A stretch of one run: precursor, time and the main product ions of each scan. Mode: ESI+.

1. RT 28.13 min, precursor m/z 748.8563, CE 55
strong (>30%): 66.0530 79.0238 82.9624 369.2727

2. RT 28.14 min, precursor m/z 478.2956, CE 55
strong (>30%): 60.2555 60.6044 62.5032 65.3326 201.2655 343.8805 408.3576

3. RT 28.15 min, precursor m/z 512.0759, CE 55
strong (>30%): 51.6482 64.7019 81.6896 87.0209 132.1442 134.5381 142.6242

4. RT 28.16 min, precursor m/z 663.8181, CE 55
strong (>30%): 56.9572 110.0679 125.1279 129.8918 242.0397 355.2175 577.0850

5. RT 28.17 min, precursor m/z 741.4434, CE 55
strong (>30%): 70.7524 210.1270 352.4767 453.4137

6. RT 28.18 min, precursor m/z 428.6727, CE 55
strong (>30%): 225.0308 319.7007 356.0052 389.3475

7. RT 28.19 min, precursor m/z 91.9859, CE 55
strong (>30%): 51.1079 51.9036 72.2419

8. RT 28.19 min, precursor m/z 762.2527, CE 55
strong (>30%): 130.8435 279.9251 391.2937 406.3947 451.4310 611.0491 621.5977 739.5709

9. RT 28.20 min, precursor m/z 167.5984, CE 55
strong (>30%): 59.2679 62.6356 70.9299 71.6659 77.3357

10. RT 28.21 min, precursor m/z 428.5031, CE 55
strong (>30%): 76.9032 107.9991 136.9131 159.0007 268.7106

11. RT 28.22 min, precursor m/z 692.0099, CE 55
strong (>30%): 68.1545 84.3579 94.4011 95.8364 100.6505 108.9784 376.2914 659.7194

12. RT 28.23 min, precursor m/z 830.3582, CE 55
strong (>30%): 88.0886 102.9387 143.0582 197.1492 202.2246 234.9525 265.7245 304.9156 526.3644

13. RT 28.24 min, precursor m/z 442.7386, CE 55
strong (>30%): 54.9846 85.8785 101.0628 114.1537 207.0710 356.3433

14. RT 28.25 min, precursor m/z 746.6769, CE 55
strong (>30%): 53.9318 56.8921 145.1573 270.8777 402.7091 431.6627 534.8618 613.8928 697.0250

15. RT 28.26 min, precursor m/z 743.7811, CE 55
strong (>30%): 89.9069 188.9024 255.9633 393.4142

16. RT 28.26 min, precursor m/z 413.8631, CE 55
strong (>30%): 57.9210 202.0763 222.0224 298.7176

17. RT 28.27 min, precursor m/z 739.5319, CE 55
strong (>30%): 68.0842 116.1384 298.2357 563.8138

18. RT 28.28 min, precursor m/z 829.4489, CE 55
strong (>30%): 70.2634 71.3167 138.9702 234.0408

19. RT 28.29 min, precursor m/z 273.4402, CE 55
strong (>30%): 123.9496 127.8549 149.1975 152.1976 213.0198

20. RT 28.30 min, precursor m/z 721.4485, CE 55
strong (>30%): 55.7670 58.7305 65.8535 83.5295 98.8270 99.1703 124.9054 162.0557 181.1740

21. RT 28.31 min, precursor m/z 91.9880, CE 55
strong (>30%): 54.6754 59.0737 70.7885 88.3513

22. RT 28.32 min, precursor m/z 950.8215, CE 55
strong (>30%): 175.8939 178.1975 187.1499 219.7687 490.2432 514.8504 523.4081 551.0484

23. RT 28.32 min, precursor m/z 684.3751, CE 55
strong (>30%): 50.0442 60.1205 74.7848 78.1489 84.1191 92.2502 93.6821 93.7343 142.3252 151.8015 347.7377

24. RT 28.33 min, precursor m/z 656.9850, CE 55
strong (>30%): 57.0852 95.0920 97.1272 126.0935 142.8944 297.8659 548.7231

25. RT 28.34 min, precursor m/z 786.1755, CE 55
strong (>30%): 57.6054 70.6492 75.6257 78.9251 506.6169 639.7450

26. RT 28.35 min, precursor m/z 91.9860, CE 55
strong (>30%): 64.5792 75.2241 79.3331 90.4687

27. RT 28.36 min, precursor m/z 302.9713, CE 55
strong (>30%): 90.9536 98.9345 145.0886 173.1213 282.1876

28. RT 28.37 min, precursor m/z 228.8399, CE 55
strong (>30%): 50.8240 53.8482 54.4998 79.8039 119.5798 164.7643 203.4280

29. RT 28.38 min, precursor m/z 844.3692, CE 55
strong (>30%): 83.8831 248.3087 470.0555 515.1521 727.7711 763.9926 775.6284

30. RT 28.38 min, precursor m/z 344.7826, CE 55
strong (>30%): 100.1212 153.9238 165.1797 187.7762 277.0481

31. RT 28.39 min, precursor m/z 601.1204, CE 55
strong (>30%): 55.0704 63.3808 63.8364 86.1378 132.7236 141.0397 144.1702

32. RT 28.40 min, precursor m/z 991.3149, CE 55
strong (>30%): 81.9013 98.7218 123.6714 200.5554 220.8965 265.2938

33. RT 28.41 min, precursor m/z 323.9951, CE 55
strong (>30%): 64.9004 75.1597 76.4792 84.1496 84.6195 91.6107 100.5673 109.3818 118.0499 130.0198 155.6876

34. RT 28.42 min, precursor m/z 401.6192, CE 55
strong (>30%): 91.9319 137.0563 144.0290 206.0203 209.1550

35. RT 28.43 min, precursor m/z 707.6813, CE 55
strong (>30%): 112.8444 114.1331 148.0114 512.7114 601.0125 621.1826

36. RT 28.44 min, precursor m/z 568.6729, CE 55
strong (>30%): 50.4036 52.7078 70.0421 79.2997 96.1034 113.0610 184.3685

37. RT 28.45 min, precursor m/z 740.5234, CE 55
strong (>30%): 55.2040 111.6215 150.4301 167.8891 553.1097

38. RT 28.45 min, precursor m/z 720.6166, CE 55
strong (>30%): 70.7354 88.9187 103.1910 110.4817 195.4591 388.6766 398.5045

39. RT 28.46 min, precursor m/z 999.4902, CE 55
strong (>30%): 75.9121 81.8772 96.8576 110.8518 133.9681 358.6957 371.8497

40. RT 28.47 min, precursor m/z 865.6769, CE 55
strong (>30%): 64.0830 82.0802 143.8450 157.9337 196.8802 206.0448 236.9383 271.2400 619.6936 701.2354

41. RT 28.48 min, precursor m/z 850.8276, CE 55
strong (>30%): 91.9018 96.9243 144.9233 229.0177 263.2745 451.1482 493.4666 679.0194

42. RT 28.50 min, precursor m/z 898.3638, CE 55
strong (>30%): 375.2085 435.5359 480.7409 890.1752

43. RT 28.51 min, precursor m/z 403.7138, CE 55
strong (>30%): 55.9196 66.7956 115.7766 188.7913 324.2636

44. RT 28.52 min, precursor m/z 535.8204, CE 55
strong (>30%): 59.2129 125.9082 137.7307 139.5484 280.5981

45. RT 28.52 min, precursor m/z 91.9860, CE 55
strong (>30%): 51.8165 51.8730 54.5009 70.7523 74.3797 82.2544

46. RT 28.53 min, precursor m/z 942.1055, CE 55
strong (>30%): 143.1602 152.0515 160.0853 160.1577 169.1180 566.8120 649.3218

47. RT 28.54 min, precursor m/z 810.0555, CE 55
strong (>30%): 80.9105 100.0652 147.8405 173.9863 199.2104

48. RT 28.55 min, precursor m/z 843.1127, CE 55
strong (>30%): 107.0177 161.2560 165.3086

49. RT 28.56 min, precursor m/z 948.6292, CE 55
strong (>30%): 112.0060 133.8296 394.3281 428.6769 828.8552

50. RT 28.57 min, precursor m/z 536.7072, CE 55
strong (>30%): 63.7523 73.0891 74.6156 206.2901 384.0459 436.0610

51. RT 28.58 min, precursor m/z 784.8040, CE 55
strong (>30%): 86.9427 161.8377 232.8047 338.1854 489.6534 745.7075

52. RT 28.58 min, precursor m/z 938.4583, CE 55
strong (>30%): 101.0992 113.0385 119.9077 186.7851 191.8796 313.7036 924.0092

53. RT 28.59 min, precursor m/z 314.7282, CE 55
strong (>30%): 120.0857 141.1495 176.9147 187.7934

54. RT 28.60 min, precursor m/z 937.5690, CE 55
strong (>30%): 92.9529 223.9684 301.8141 432.0629 639.6219 646.2518 802.3247

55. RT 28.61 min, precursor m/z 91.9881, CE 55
strong (>30%): 56.9281 63.2032 89.7919

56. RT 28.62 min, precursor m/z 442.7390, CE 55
strong (>30%): 66.9998 197.8331 207.0060 297.0557

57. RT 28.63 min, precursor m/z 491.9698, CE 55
strong (>30%): 80.8857 144.1709 206.0605 327.0794 363.2691

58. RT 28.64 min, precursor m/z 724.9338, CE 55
strong (>30%): 73.8781 149.9154 254.2550 299.2896

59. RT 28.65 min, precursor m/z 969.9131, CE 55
strong (>30%): 93.0890 103.0820 104.0746 325.8780 573.4736 813.3810

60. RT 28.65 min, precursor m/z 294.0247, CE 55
strong (>30%): 54.7696 55.4795 74.1442 154.0283 175.7579 184.9869

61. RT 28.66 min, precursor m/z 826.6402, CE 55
strong (>30%): 57.6701 83.1039 94.1524 238.0363 243.5582 483.5450

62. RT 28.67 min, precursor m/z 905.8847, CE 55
strong (>30%): 83.0915 149.8700 185.0423 342.4099 351.3949 858.3653

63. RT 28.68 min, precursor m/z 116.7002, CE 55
strong (>30%): 52.6536 54.6079 75.4739 93.4688

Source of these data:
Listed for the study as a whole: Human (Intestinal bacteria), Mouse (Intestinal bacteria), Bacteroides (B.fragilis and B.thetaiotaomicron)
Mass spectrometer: Thermo Q-Exactive HF
Method: Fmoc-derivatization-LC-HRMS
Material: culture medium supernatant
Treatment: 13C-labelled inulin tracer
Time: 24 h
Data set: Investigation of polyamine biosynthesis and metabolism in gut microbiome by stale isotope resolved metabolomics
